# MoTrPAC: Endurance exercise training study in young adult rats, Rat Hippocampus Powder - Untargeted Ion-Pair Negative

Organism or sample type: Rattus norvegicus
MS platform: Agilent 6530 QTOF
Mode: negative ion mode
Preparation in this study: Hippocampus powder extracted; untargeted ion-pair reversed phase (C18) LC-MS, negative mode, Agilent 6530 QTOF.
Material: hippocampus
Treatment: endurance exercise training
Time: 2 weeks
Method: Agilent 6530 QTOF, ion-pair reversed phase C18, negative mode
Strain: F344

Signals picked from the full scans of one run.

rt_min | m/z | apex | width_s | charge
0.34 | 310.201 | 1.9e3 | 4 | -
0.37 | 576.933 | 1.1e3 | 15 | -
0.39 | 614.922 | 1.0e3 | 24 | -
0.40 | 234.974 | 1.0e3 | 11 | -
0.42 | 692.917 | 1.3e3 | 18 | -
0.42 | 616.922 | 1.3e3 | 10 | -
0.42 | 374.992 | 9.8e2 | 16 | -
0.44 | 234.976 | 1.0e3 | 9 | -
0.45 | 698.945 | 1.0e3 | 23 | -
0.49 | 552.884 | 1.0e3 | 11 | -
0.55 | 540.971 | 1.0e3 | 31 | -
0.59 | 474.967 | 1.1e3 | 21 | -
0.60 | 638.971 | 1.2e3 | 23 | -
0.60 | 534.918 | 1.2e3 | 29 | -
0.60 | 574.954 | 1.0e3 | 32 | -
0.74 | 498.983 | 1.8e3 | 31 | -
0.75 | 658.940 | 1.0e3 | 10 | -
0.79 | 556.969 | 1.4e3 | 15 | -
0.82 | 616.951 | 1.0e3 | 9 | -
0.94 | 234.975 | 9.7e2 | 6 | -
0.99 | 580.983 | 2.0e3 | 12 | -
1.00 | 586.999 | 1.5e3 | 6 | -
1.02 | 1180.928 | 2.8e3 | 6 | -
1.02 | 1038.936 | 2.5e3 | 5 | -
1.02 | 1037.937 | 2.2e3 | 7 | -
1.02 | 1062.962 | 1.7e3 | 6 | -
1.04 | 667.007 | 4.4e3 | 5 | -
1.04 | 781.971 | 4.3e3 | 7 | 1
1.04 | 798.941 | 4.2e3 | 4 | -
1.05 | 881.957 | 1.3e3 | 8 | -
1.09 | 381.030 | 4.2e3 | 4 | -
1.09 | 954.953 | 3.2e3 | 5 | -
1.09 | 1152.918 | 2.2e3 | 6 | -
1.09 | 933.948 | 1.5e3 | 5 | -
1.10 | 829.039 | 4.4e3 | 5 | -
1.10 | 1124.990 | 3.7e3 | 7 | -
1.10 | 1146.927 | 3.1e3 | 10 | 2
1.10 | 1096.895 | 2.6e3 | 8 | -
1.10 | 1196.428 | 2.5e3 | 8 | -
1.10 | 1051.943 | 1.8e3 | 9 | -
